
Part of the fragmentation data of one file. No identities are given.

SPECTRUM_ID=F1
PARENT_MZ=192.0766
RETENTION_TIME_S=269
m/e,Int.
192.077,1.00
160.050,0.59
161.054,0.05
$$$$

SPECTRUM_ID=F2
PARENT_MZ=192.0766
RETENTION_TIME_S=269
m/e,Int.
160.050,1.00
192.076,0.19
132.055,0.03
$$$$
